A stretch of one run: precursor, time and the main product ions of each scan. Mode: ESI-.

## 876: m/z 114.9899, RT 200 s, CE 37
| m/z | rel. int. |
|---|---|
| 71.9469 | 100 |
| 113.1406 | 44 |
| 67.9764 | 39 |

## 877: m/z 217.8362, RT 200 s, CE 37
| m/z | rel. int. |
|---|---|
| 217.8366 | 100 |
| 126.9053 | 62 |
| 144.1181 | 10 |
| 166.6659 | 9 |
| 97.5153 | 9 |
| 212.7129 | 8 |
| 55.7431 | 8 |
| 62.1457 | 8 |

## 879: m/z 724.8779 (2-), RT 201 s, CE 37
| m/z | rel. int. |
|---|---|
| 112.9859 | 100 |
| 248.9613 | 56 |
| 316.9491 | 39 |
| 180.9735 | 18 |
| 384.9372 | 12 |
| 452.9232 | 3 |
| 71.6519 | 2 |

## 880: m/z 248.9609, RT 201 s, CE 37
| m/z | rel. int. |
|---|---|
| 113.9895 | 100 |
| 112.9858 | 95 |
| 71.2238 | 28 |
| 219.3486 | 6 |
| 85.5473 | 6 |
| 59.7727 | 6 |
| 117.4008 | 6 |
| 81.3887 | 6 |
| 121.4811 | 5 |
| 139.0695 | 5 |
| 96.4511 | 5 |
| 108.7837 | 5 |

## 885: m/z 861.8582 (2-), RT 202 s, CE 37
| m/z | rel. int. |
|---|---|
| 112.9857 | 100 |
| 248.9606 | 28 |
| 316.9496 | 24 |
| 180.9738 | 14 |
| 317.9518 | 12 |
| 113.9892 | 7 |
| 384.9378 | 5 |
| 249.9663 | 4 |
| 112.7404 | 4 |
| 455.6276 | 3 |
| 52.0237 | 3 |
| 109.2315 | 3 |
| 71.0597 | 3 |
| 309.7533 | 3 |
| 227.4487 | 3 |

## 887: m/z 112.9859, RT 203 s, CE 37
| m/z | rel. int. |
|---|---|
| 97.3905 | 100 |
| 87.9027 | 42 |
| 57.1218 | 41 |
| 82.3804 | 41 |
| 89.3172 | 41 |
| 96.5075 | 40 |

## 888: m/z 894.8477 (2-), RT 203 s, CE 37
| m/z | rel. int. |
|---|---|
| 112.9860 | 100 |
| 248.9614 | 42 |
| 316.9479 | 21 |
| 180.9727 | 7 |
| 384.9382 | 7 |
| 904.5225 | 4 |
| 879.5635 | 3 |
| 347.4265 | 3 |
| 102.7141 | 3 |
| 111.9950 | 3 |
| 304.4852 | 3 |
| 254.7285 | 3 |
| 93.0566 | 3 |
| 192.5629 | 3 |
| 142.6892 | 3 |
| 615.2492 | 3 |
| 295.3720 | 3 |
| 53.2256 | 3 |
| 68.7494 | 3 |
| 142.4393 | 3 |
| 231.7205 | 3 |
| 61.7571 | 3 |

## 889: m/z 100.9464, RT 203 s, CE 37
| m/z | rel. int. |
|---|---|
| 100.9464 | 100 |
| 57.0343 | 4 |
| 91.5918 | 3 |
| 93.0889 | 3 |

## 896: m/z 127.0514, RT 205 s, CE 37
| m/z | rel. int. |
|---|---|
| 126.9054 | 100 |

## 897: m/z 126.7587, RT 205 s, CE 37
| m/z | rel. int. |
|---|---|
| 126.9053 | 100 |
| 127.0489 | 1 |

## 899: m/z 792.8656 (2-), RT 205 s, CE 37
| m/z | rel. int. |
|---|---|
| 112.9859 | 100 |
| 248.9611 | 63 |
| 316.9487 | 45 |
| 384.9364 | 20 |
| 180.9734 | 16 |
| 70.5881 | 9 |
| 452.9243 | 7 |
| 520.9080 | 3 |

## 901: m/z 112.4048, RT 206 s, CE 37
| m/z | rel. int. |
|---|---|
| 99.5136 | 100 |
| 89.1706 | 89 |
| 56.1943 | 85 |
| 80.5280 | 82 |
| 67.9594 | 82 |
| 63.1992 | 76 |

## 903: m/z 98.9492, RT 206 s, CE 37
| m/z | rel. int. |
|---|---|
| 98.9493 | 100 |
| 82.9544 | 2 |
| 72.6864 | 2 |
| 70.5149 | 2 |
| 67.8883 | 1 |
| 72.6045 | 1 |

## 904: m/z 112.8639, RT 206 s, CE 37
| m/z | rel. int. |
|---|---|
| 84.9910 | 100 |
| 72.6870 | 91 |
| 89.2097 | 52 |
| 52.6727 | 48 |
| 94.3008 | 46 |

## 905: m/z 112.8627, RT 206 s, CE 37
| m/z | rel. int. |
|---|---|
| 84.9907 | 100 |
| 51.6596 | 15 |
| 68.9956 | 14 |
| 77.8568 | 13 |
| 109.5727 | 12 |
| 109.4999 | 12 |
| 59.2160 | 11 |

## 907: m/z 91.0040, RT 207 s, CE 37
| m/z | rel. int. |
|---|---|
| 72.9400 | 100 |
| 76.4639 | 77 |
| 73.4194 | 74 |
| 57.5790 | 74 |
| 77.6903 | 62 |

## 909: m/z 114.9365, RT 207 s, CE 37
| m/z | rel. int. |
|---|---|
| 114.9365 | 100 |
| 67.9545 | 9 |
| 77.3867 | 8 |
| 109.2753 | 8 |
| 73.7120 | 8 |
| 55.9970 | 8 |

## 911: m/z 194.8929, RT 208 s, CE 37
| m/z | rel. int. |
|---|---|
| 126.9054 | 100 |
| 194.8933 | 4 |

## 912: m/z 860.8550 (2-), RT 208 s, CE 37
| m/z | rel. int. |
|---|---|
| 112.9859 | 100 |
| 248.9612 | 54 |
| 316.9492 | 42 |
| 384.9376 | 20 |
| 180.9736 | 15 |
| 452.9245 | 11 |
| 520.9091 | 4 |

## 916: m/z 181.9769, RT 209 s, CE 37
| m/z | rel. int. |
|---|---|
| 113.9895 | 100 |
| 112.9862 | 62 |
| 128.9060 | 15 |

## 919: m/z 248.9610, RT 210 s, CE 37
| m/z | rel. int. |
|---|---|
| 112.9854 | 100 |
| 114.9901 | 88 |
| 105.0360 | 12 |
| 234.0330 | 12 |

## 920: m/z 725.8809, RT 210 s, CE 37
| m/z | rel. int. |
|---|---|
| 112.9860 | 100 |
| 248.9613 | 38 |
| 316.9485 | 17 |
| 113.9892 | 16 |
| 249.9646 | 14 |
| 180.9733 | 7 |
| 317.9518 | 6 |
| 661.0137 | 5 |
| 101.9821 | 4 |
| 63.9343 | 4 |
| 191.9289 | 3 |
| 63.0494 | 3 |

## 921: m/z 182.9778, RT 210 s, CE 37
| m/z | rel. int. |
|---|---|
| 112.9859 | 100 |
| 68.9959 | 63 |
| 114.9903 | 14 |
| 50.0862 | 7 |
| 60.7294 | 7 |

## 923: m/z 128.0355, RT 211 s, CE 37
| m/z | rel. int. |
|---|---|
| 128.0353 | 100 |
| 84.8382 | 25 |
| 60.1855 | 25 |
| 63.4689 | 22 |
| 53.4951 | 22 |

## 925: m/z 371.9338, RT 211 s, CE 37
| m/z | rel. int. |
|---|---|
| 126.9052 | 100 |
| 79.3311 | 12 |
| 55.7372 | 12 |
| 63.4676 | 12 |
| 303.5618 | 11 |
| 170.7174 | 11 |
| 111.9541 | 11 |
| 53.2433 | 11 |
| 101.4705 | 10 |
| 76.6144 | 10 |

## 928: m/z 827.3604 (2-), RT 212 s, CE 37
| m/z | rel. int. |
|---|---|
| 112.9859 | 100 |
| 248.9611 | 45 |
| 316.9486 | 26 |
| 180.9739 | 14 |
| 384.9352 | 11 |
| 452.9264 | 3 |
| 520.9160 | 3 |
| 224.0861 | 3 |
| 744.3399 | 3 |
| 875.0439 | 3 |
| 234.2100 | 3 |
| 510.4827 | 2 |
| 1086.2761 | 2 |
| 805.9484 | 2 |
| 512.4454 | 2 |
| 535.7848 | 2 |
| 90.6028 | 2 |
| 404.3012 | 2 |
| 603.8036 | 2 |

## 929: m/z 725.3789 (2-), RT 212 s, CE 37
| m/z | rel. int. |
|---|---|
| 112.9860 | 100 |
| 248.9613 | 54 |
| 316.9492 | 42 |
| 180.9736 | 17 |
| 384.9372 | 14 |

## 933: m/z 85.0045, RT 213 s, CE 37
| m/z | rel. int. |
|---|---|
| 85.0046 | 100 |
| 65.7896 | 43 |

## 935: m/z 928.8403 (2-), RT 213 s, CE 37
| m/z | rel. int. |
|---|---|
| 112.9858 | 100 |
| 248.9608 | 41 |
| 316.9497 | 27 |
| 384.9395 | 14 |
| 180.9736 | 12 |
| 452.9209 | 3 |
| 520.9105 | 3 |

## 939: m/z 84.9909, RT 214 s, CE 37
| m/z | rel. int. |
|---|---|
| 80.1880 | 100 |
| 68.4551 | 89 |
| 66.2586 | 88 |
| 79.0349 | 86 |
| 52.2490 | 85 |
| 54.2001 | 79 |

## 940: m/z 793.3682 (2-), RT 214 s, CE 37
| m/z | rel. int. |
|---|---|
| 112.9860 | 100 |
| 248.9610 | 60 |
| 316.9490 | 38 |
| 180.9735 | 18 |
| 384.9367 | 17 |
| 452.9255 | 6 |

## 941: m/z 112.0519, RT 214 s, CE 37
| m/z | rel. int. |
|---|---|
| 112.0519 | 100 |
| 99.1625 | 24 |
| 74.4071 | 22 |
| 108.9150 | 19 |

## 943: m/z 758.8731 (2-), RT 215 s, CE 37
| m/z | rel. int. |
|---|---|
| 112.9859 | 100 |
| 248.9616 | 32 |
| 316.9489 | 21 |
| 180.9737 | 12 |
| 384.9364 | 8 |
| 1105.0521 | 3 |
| 277.0166 | 2 |
| 79.1813 | 2 |

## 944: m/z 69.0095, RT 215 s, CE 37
| m/z | rel. int. |
|---|---|
| 69.0095 | 100 |
| 63.3310 | 88 |

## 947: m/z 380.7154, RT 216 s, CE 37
| m/z | rel. int. |
|---|---|
| 126.9053 | 100 |
| 380.7157 | 17 |

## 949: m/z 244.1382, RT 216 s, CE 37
| m/z | rel. int. |
|---|---|
| 134.4565 | 100 |
| 53.4550 | 88 |
| 204.3405 | 86 |
| 68.2765 | 85 |
| 93.7788 | 81 |
| 53.8132 | 76 |
| 140.7548 | 75 |

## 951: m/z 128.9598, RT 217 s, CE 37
| m/z | rel. int. |
|---|---|
| 71.2173 | 100 |
| 100.7776 | 19 |
| 100.9366 | 19 |
| 104.5074 | 17 |
| 57.1616 | 17 |
| 56.2553 | 16 |

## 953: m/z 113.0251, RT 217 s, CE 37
| m/z | rel. int. |
|---|---|
| 84.9909 | 100 |
| 51.7811 | 22 |
| 76.1258 | 22 |
| 52.0030 | 22 |
| 64.7833 | 22 |

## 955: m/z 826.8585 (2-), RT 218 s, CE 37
| m/z | rel. int. |
|---|---|
| 112.9860 | 100 |
| 248.9613 | 35 |
| 316.9502 | 25 |
| 180.9737 | 14 |
| 384.9358 | 11 |
| 189.8174 | 4 |
| 319.0980 | 3 |
| 104.6652 | 3 |
| 1285.2817 | 3 |
| 621.8193 | 3 |
| 154.2646 | 3 |
| 59.1224 | 3 |
| 185.6681 | 3 |
| 89.9443 | 3 |
| 141.5518 | 2 |
| 150.7082 | 2 |
| 82.6661 | 2 |
| 282.2625 | 2 |
| 92.7172 | 2 |
| 60.0528 | 2 |
| 127.2101 | 2 |
| 95.8831 | 2 |

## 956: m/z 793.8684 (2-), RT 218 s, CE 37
| m/z | rel. int. |
|---|---|
| 112.9858 | 100 |
| 248.9615 | 40 |
| 316.9494 | 24 |
| 249.9654 | 14 |
| 317.9519 | 8 |
| 384.9390 | 8 |
| 180.9740 | 7 |
| 71.7162 | 7 |
| 385.9405 | 6 |
| 113.9895 | 5 |
| 706.2253 | 5 |
| 1093.6473 | 4 |
| 683.1335 | 4 |
| 82.8610 | 4 |
| 732.1985 | 4 |
| 877.5787 | 4 |
| 121.8466 | 4 |
| 73.5124 | 4 |
| 50.3288 | 4 |

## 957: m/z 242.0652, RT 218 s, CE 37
| m/z | rel. int. |
|---|---|
| 102.0562 | 100 |
| 174.0780 | 37 |
| 153.1158 | 16 |
| 70.0780 | 14 |

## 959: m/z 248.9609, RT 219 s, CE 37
| m/z | rel. int. |
|---|---|
| 112.9858 | 100 |

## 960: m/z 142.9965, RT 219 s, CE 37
| m/z | rel. int. |
|---|---|
| 75.0089 | 100 |
| 86.9921 | 10 |

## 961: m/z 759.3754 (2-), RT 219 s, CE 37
| m/z | rel. int. |
|---|---|
| 112.9859 | 100 |
| 248.9608 | 32 |
| 316.9488 | 22 |
| 180.9738 | 12 |
| 384.9367 | 3 |
| 1398.9269 | 2 |

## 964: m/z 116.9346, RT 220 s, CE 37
| m/z | rel. int. |
|---|---|
| 116.9349 | 100 |
| 63.7427 | 11 |
| 84.6087 | 11 |
| 54.2633 | 11 |
| 78.6328 | 11 |
| 90.2272 | 11 |
| 69.1954 | 10 |

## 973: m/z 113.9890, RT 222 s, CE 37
| m/z | rel. int. |
|---|---|
| 100.2183 | 100 |

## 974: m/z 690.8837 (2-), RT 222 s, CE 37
| m/z | rel. int. |
|---|---|
| 112.9859 | 100 |
| 248.9613 | 37 |
| 316.9478 | 11 |
| 180.9743 | 9 |
| 1032.5453 | 6 |
| 384.9384 | 6 |
| 67.8766 | 5 |
| 612.2657 | 5 |
| 822.3629 | 5 |
| 371.8521 | 5 |
| 253.2809 | 5 |
| 190.6897 | 5 |
| 64.9488 | 4 |
| 117.5629 | 4 |

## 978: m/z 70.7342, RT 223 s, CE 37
| m/z | rel. int. |
|---|---|
| 66.1510 | 100 |
| 57.5784 | 97 |
| 55.6535 | 96 |
| 50.5967 | 96 |
| 58.0448 | 91 |

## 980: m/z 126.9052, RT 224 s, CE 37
| m/z | rel. int. |
|---|---|
| 126.9053 | 100 |

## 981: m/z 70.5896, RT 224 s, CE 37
| m/z | rel. int. |
|---|---|
| 61.2998 | 100 |
| 53.7428 | 83 |

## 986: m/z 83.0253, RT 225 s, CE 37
| m/z | rel. int. |
|---|---|
| 83.0254 | 100 |
| 73.1868 | 18 |

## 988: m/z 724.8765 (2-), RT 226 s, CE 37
| m/z | rel. int. |
|---|---|
| 112.9858 | 100 |
| 248.9610 | 56 |
| 316.9487 | 41 |
| 180.9734 | 20 |
| 384.9364 | 13 |
| 452.9214 | 3 |

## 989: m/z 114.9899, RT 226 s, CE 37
| m/z | rel. int. |
|---|---|
| 71.9466 | 100 |
| 64.6663 | 27 |
| 93.5085 | 25 |

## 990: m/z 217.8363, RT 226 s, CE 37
| m/z | rel. int. |
|---|---|
| 217.8365 | 100 |
| 126.9054 | 47 |
| 105.6560 | 7 |
| 65.8187 | 6 |
| 91.5360 | 6 |
| 74.8560 | 5 |
| 50.0189 | 5 |
| 136.7606 | 5 |

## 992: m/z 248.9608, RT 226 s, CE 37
| m/z | rel. int. |
|---|---|
| 112.9859 | 100 |
| 113.9893 | 97 |
| 240.8015 | 8 |
| 96.1220 | 8 |
| 127.0892 | 7 |
| 91.0133 | 7 |
| 56.0404 | 7 |

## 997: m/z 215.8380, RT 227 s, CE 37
| m/z | rel. int. |
|---|---|
| 215.8382 | 100 |
| 126.9053 | 48 |
| 71.1091 | 12 |
| 97.3832 | 3 |
| 123.8089 | 2 |
| 50.6553 | 2 |
| 124.0241 | 2 |
| 96.5821 | 2 |
| 86.2953 | 2 |
| 88.6984 | 2 |

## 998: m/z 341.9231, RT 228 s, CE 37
| m/z | rel. int. |
|---|---|
| 126.9054 | 100 |
| 168.9902 | 8 |
| 93.5503 | 8 |
| 204.4957 | 8 |
| 148.5930 | 8 |
| 86.4436 | 7 |
| 54.2391 | 7 |

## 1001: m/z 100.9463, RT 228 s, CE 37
| m/z | rel. int. |
|---|---|
| 100.9463 | 100 |
| 72.6868 | 3 |
| 84.9514 | 2 |
| 72.2940 | 2 |
| 58.3130 | 2 |
| 68.6642 | 2 |
| 82.9019 | 2 |
| 72.6833 | 2 |

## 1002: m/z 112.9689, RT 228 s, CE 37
| m/z | rel. int. |
|---|---|
| 84.9907 | 100 |
| 68.9959 | 58 |
| 80.0098 | 46 |
| 89.7440 | 45 |
| 77.8365 | 44 |
| 60.6361 | 44 |
| 74.4888 | 36 |

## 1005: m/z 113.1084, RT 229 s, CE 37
| m/z | rel. int. |
|---|---|
| 70.7348 | 100 |
| 84.9909 | 53 |
| 97.3828 | 13 |
| 69.1598 | 13 |
| 103.6393 | 11 |
| 75.8192 | 10 |

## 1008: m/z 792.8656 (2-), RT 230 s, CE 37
| m/z | rel. int. |
|---|---|
| 112.9859 | 100 |
| 248.9610 | 66 |
| 316.9489 | 40 |
| 384.9375 | 22 |
| 180.9735 | 15 |
| 452.9250 | 7 |
| 97.3825 | 3 |

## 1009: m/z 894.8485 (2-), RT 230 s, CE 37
| m/z | rel. int. |
|---|---|
| 112.9858 | 100 |
| 248.9613 | 36 |
| 316.9482 | 24 |
| 180.9738 | 14 |
| 384.9365 | 7 |
| 452.9251 | 5 |
| 957.3580 | 5 |
| 994.3859 | 4 |
| 860.1945 | 4 |
| 209.2488 | 4 |
| 176.3945 | 4 |
| 419.1899 | 4 |
| 127.5852 | 3 |
| 62.1937 | 3 |
| 93.0013 | 3 |
| 121.6284 | 3 |
| 125.2835 | 3 |
| 66.2500 | 3 |
| 66.9692 | 3 |
| 69.5291 | 3 |

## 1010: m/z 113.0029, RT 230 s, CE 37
| m/z | rel. int. |
|---|---|
| 84.9910 | 100 |
| 71.1223 | 47 |
| 66.1203 | 45 |
| 54.6739 | 41 |

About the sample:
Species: Mus musculus
Acquired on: Thermo Q Exactive Plus Orbitrap
Run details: material: primary hepatocytes; time: 60 min after glutamine; genotype: GLS2 knockout; treatment: 5 mM glutamine resupply after glutamine-free medium; chromatography: Other; HILICpak VT50 2D column (150 mm x 2.0 mm, 5 µm particle size, Shodex, Japan)
Study: GLS2KO vs WT mouse hepatocytes
Accession: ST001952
